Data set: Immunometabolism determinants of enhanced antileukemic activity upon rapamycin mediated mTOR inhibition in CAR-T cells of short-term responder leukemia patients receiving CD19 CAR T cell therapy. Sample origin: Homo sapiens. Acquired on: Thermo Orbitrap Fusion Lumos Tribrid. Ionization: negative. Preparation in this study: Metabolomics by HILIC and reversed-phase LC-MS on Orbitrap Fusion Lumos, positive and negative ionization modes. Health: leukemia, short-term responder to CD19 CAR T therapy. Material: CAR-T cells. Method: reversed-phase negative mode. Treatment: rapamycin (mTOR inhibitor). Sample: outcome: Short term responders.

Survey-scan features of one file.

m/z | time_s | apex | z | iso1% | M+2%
614.824 | 59 | 5.2e5 | - | - | -
854.330 | 59 | 4.8e5 | - | - | -
888.324 | 59 | 4.3e5 | - | - | -
682.811 | 59 | 4.2e5 | - | - | -
786.343 | 59 | 4.1e5 | 2 | 84 | -
718.356 | 59 | 3.8e5 | 2 | 108 | -
510.882 | 59 | 3.7e5 | - | - | -
442.894 | 59 | 3.6e5 | - | - | -
112.989 | 59 | 3.6e5 | - | - | -
886.773 | 59 | 3.4e5 | - | - | -
954.760 | 59 | 3.4e5 | - | - | -
750.798 | 59 | 3.4e5 | - | - | -
306.919 | 59 | 3.4e5 | - | - | -
805.823 | 59 | 3.3e5 | - | - | -
737.835 | 59 | 3.2e5 | - | - | -
374.907 | 59 | 3.2e5 | - | - | -
818.786 | 59 | 3.1e5 | - | - | -
703.842 | 59 | 2.6e5 | - | - | -
854.831 | 59 | 2.4e5 | - | - | -
789.851 | 59 | 2.2e5 | - | - | -
755.857 | 59 | 2.1e5 | - | - | -
983.784 | 59 | 2.0e5 | - | - | -
832.832 | 59 | 1.9e5 | - | - | -
763.844 | 59 | 1.8e5 | - | - | -
922.818 | 59 | 1.8e5 | - | - | -
580.866 | 59 | 1.7e5 | - | - | -
820.337 | 60 | 4.9e5 | - | - | -
752.350 | 60 | 4.6e5 | - | - | -
922.318 | 60 | 3.7e5 | - | - | -
915.796 | 60 | 3.6e5 | - | - | -
956.311 | 60 | 2.8e5 | - | - | -
669.848 | 60 | 2.7e5 | - | - | -
771.830 | 60 | 2.6e5 | - | - | -
990.306 | 60 | 2.5e5 | - | - | -
855.833 | 60 | 2.3e5 | - | - | -
941.798 | 60 | 2.3e5 | - | - | -
896.311 | 60 | 2.2e5 | - | - | -
839.816 | 60 | 2.2e5 | - | - | -
1024.299 | 60 | 2.1e5 | - | - | -
685.866 | 60 | 2.1e5 | - | - | -
930.305 | 60 | 1.9e5 | - | - | -
684.363 | 60 | 1.7e5 | - | - | -
951.831 | 60 | 1.7e5 | - | - | -
831.832 | 60 | 1.6e5 | - | - | -
1133.299 | 61 | 3.7e5 | - | - | -
1019.819 | 61 | 2.8e5 | - | - | -
873.810 | 61 | 2.7e5 | - | - | -
719.859 | 61 | 2.6e5 | - | - | -
907.804 | 61 | 2.4e5 | - | - | -
760.336 | 61 | 1.9e5 | - | - | -
1058.292 | 61 | 1.8e5 | - | - | -
623.394 | 61 | 6.5e5 | 2 | 46 | -
1099.305 | 61 | 5.6e5 | - | - | -
1115.460 | 61 | 5.1e5 | 3 | 116 | -
1160.784 | 61 | 4.3e5 | - | - | -
1087.472 | 61 | 3.2e5 | - | - | -
1235.280 | 61 | 2.9e5 | - | - | -
1048.140 | 61 | 2.8e5 | - | - | -
1155.457 | 61 | 2.2e5 | - | - | -
1025.478 | 61 | 2.0e5 | - | - | -
1242.766 | 62 | 6.9e5 | - | - | -
1310.752 | 62 | 6.6e5 | - | - | -
1024.809 | 62 | 5.5e5 | - | - | -
1047.292 | 62 | 4.8e5 | 2 | 146 | -
1138.122 | 62 | 4.5e5 | - | - | -
1370.748 | 62 | 3.7e5 | - | - | -
1042.147 | 62 | 3.7e5 | - | - | -
956.820 | 62 | 3.5e5 | - | - | -
1256.757 | 62 | 3.3e5 | - | - | -
1412.732 | 62 | 3.2e5 | - | - | -
1201.287 | 62 | 3.2e5 | - | - | -
1019.484 | 62 | 3.1e5 | - | - | -
1070.469 | 62 | 3.0e5 | - | - | -
1110.135 | 62 | 3.0e5 | - | - | -
1277.260 | 62 | 2.7e5 | - | - | -
1404.745 | 62 | 2.5e5 | - | - | -
1031.318 | 63 | 6.9e5 | 2 | 63 | -
1302.761 | 63 | 6.0e5 | - | - | -
1276.759 | 63 | 6.0e5 | - | - | -
1141.287 | 63 | 5.9e5 | - | - | -
1092.797 | 63 | 5.8e5 | - | - | -
1065.312 | 63 | 5.7e5 | 2 | 108 | -
1007.472 | 63 | 5.3e5 | - | - | -
1166.110 | 63 | 5.2e5 | - | - | -
1143.447 | 63 | 5.2e5 | - | - | -
1115.279 | 63 | 4.9e5 | 2 | 120 | -
1344.746 | 63 | 4.9e5 | - | - | -
1336.757 | 63 | 4.5e5 | - | - | -
1149.274 | 63 | 4.4e5 | 2 | 130 | -
1243.267 | 63 | 4.3e5 | - | - | -
1211.435 | 63 | 4.2e5 | - | - | -
1167.293 | 63 | 3.9e5 | - | - | -
1053.131 | 63 | 3.8e5 | - | - | -
1183.446 | 63 | 3.8e5 | 3 | 110 | -
1378.740 | 63 | 3.7e5 | - | - | -
1093.133 | 63 | 3.5e5 | - | - | -
1206.109 | 63 | 3.5e5 | - | - | -
1143.782 | 63 | 3.3e5 | - | - | -
1212.104 | 63 | 3.3e5 | - | - | -
1234.431 | 63 | 3.3e5 | 3 | 209 | -
1171.433 | 63 | 3.2e5 | - | - | -
1234.097 | 63 | 3.2e5 | - | - | -
1098.457 | 63 | 3.1e5 | - | - | -
1189.105 | 63 | 3.0e5 | - | - | -
1103.782 | 63 | 3.0e5 | - | - | -
1274.097 | 63 | 3.0e5 | - | - | -
1285.248 | 63 | 2.9e5 | 2 | 158 | -
1296.758 | 63 | 2.9e5 | - | - | -
1311.254 | 63 | 2.8e5 | - | - | -
1319.421 | 63 | 2.8e5 | 3 | 138 | -
1076.128 | 63 | 2.8e5 | - | - | -
1149.439 | 63 | 2.7e5 | 3 | 208 | -
1257.093 | 63 | 2.7e5 | - | - | -
1002.482 | 63 | 2.7e5 | - | - | -
1251.433 | 63 | 2.6e5 | 3 | 180 | -
1144.116 | 63 | 2.5e5 | - | - | -
1251.254 | 63 | 2.4e5 | 2 | 189 | -
1161.453 | 63 | 2.4e5 | - | - | -
1364.739 | 63 | 2.4e5 | - | - | -
1347.409 | 63 | 2.2e5 | - | - | -
1081.286 | 63 | 6.9e5 | 2 | 104 | -
1058.121 | 63 | 6.3e5 | - | - | -
1030.134 | 63 | 6.3e5 | - | - | -
1318.739 | 63 | 6.2e5 | 1 | 62 | -
1175.281 | 63 | 5.9e5 | 2 | 72 | -
1002.147 | 63 | 5.8e5 | - | - | -
1047.472 | 63 | 5.7e5 | 3 | 121 | -
1075.460 | 63 | 5.7e5 | - | - | -
1098.122 | 63 | 5.5e5 | - | - | -
631.381 | 63 | 5.5e5 | - | - | -
1156.759 | 63 | 5.3e5 | 1 | 64 | -
518.895 | 63 | 5.2e5 | - | - | -
979.485 | 63 | 5.1e5 | - | - | -
984.808 | 63 | 4.7e5 | - | - | -
586.882 | 63 | 4.6e5 | - | - | -
382.920 | 63 | 4.4e5 | - | - | -
1126.110 | 63 | 4.2e5 | - | - | -
596.885 | 63 | 4.1e5 | - | - | -
1188.771 | 63 | 3.9e5 | - | - | -
1209.273 | 63 | 3.9e5 | 2 | 80 | -
962.148 | 63 | 3.8e5 | - | - | -
1420.722 | 63 | 3.7e5 | - | - | -
1386.725 | 63 | 3.7e5 | - | - | -
1035.794 | 63 | 3.5e5 | - | - | -
1030.468 | 63 | 3.5e5 | - | - | -
1053.464 | 63 | 3.4e5 | - | - | -
1075.793 | 63 | 3.4e5 | - | - | -
654.870 | 63 | 3.4e5 | - | - | -
1007.804 | 63 | 3.3e5 | 3 | 97 | -
1307.407 | 63 | 3.3e5 | - | - | -
1183.268 | 63 | 3.3e5 | 2 | 127 | -
1126.777 | 63 | 3.3e5 | - | - | -
1360.722 | 63 | 3.2e5 | - | - | -
1326.728 | 63 | 3.1e5 | - | - | -
1324.745 | 63 | 3.1e5 | - | - | -
156.975 | 63 | 2.9e5 | - | - | -
1121.119 | 63 | 2.9e5 | - | - | -
448.892 | 63 | 2.8e5 | - | - | -
1063.445 | 63 | 2.8e5 | - | - | -
1292.735 | 63 | 2.8e5 | - | - | -
1279.421 | 63 | 2.8e5 | - | - | -
1345.248 | 63 | 2.6e5 | - | - | -
722.858 | 63 | 2.4e5 | - | - | -
1081.453 | 63 | 2.4e5 | 3 | 298 | -
790.846 | 63 | 2.2e5 | - | - | -
1036.127 | 63 | 2.2e5 | - | - | -
1319.241 | 63 | 2.2e5 | 2 | 179 | -
1123.266 | 63 | 2.1e5 | 2 | 139 | -
290.935 | 63 | 2.0e5 | - | - | -
707.355 | 64 | 6.9e5 | 2 | 108 | -
246.945 | 64 | 6.9e5 | - | - | -
1122.766 | 64 | 6.2e5 | 1 | 48 | -
1035.459 | 64 | 4.7e5 | - | - | -
450.908 | 64 | 4.7e5 | - | - | -
1190.753 | 64 | 4.6e5 | - | - | -
1232.734 | 64 | 4.0e5 | - | - | -
749.336 | 64 | 3.9e5 | 2 | 100 | -
919.304 | 64 | 3.9e5 | 2 | 135 | -
1194.097 | 64 | 3.7e5 | - | - | -
1224.746 | 64 | 3.7e5 | - | - | -
1217.260 | 64 | 3.6e5 | 2 | 135 | -
380.904 | 64 | 3.6e5 | - | - | -
953.298 | 64 | 3.5e5 | 2 | 132 | -
1166.443 | 64 | 3.5e5 | - | - | -
1021.286 | 64 | 3.5e5 | 2 | 109 | -
817.323 | 64 | 3.0e5 | - | - | -
1058.457 | 64 | 3.0e5 | 3 | 129 | -
1089.274 | 64 | 2.8e5 | - | - | -
1394.716 | 64 | 2.2e5 | - | - | -
738.833 | 64 | 1.7e5 | - | - | -
761.839 | 64 | 1.7e5 | - | - | -
1048.292 | 64 | 1.7e5 | - | - | -
806.821 | 64 | 1.5e5 | - | - | -
680.847 | 64 | 6.6e5 | - | - | -
772.795 | 64 | 5.8e5 | - | - | -
1164.746 | 64 | 5.7e5 | - | - | -
885.310 | 64 | 4.7e5 | 2 | 102 | -
840.782 | 64 | 4.6e5 | - | - | -
851.317 | 64 | 4.6e5 | 2 | 110 | -
994.777 | 64 | 4.6e5 | - | - | -
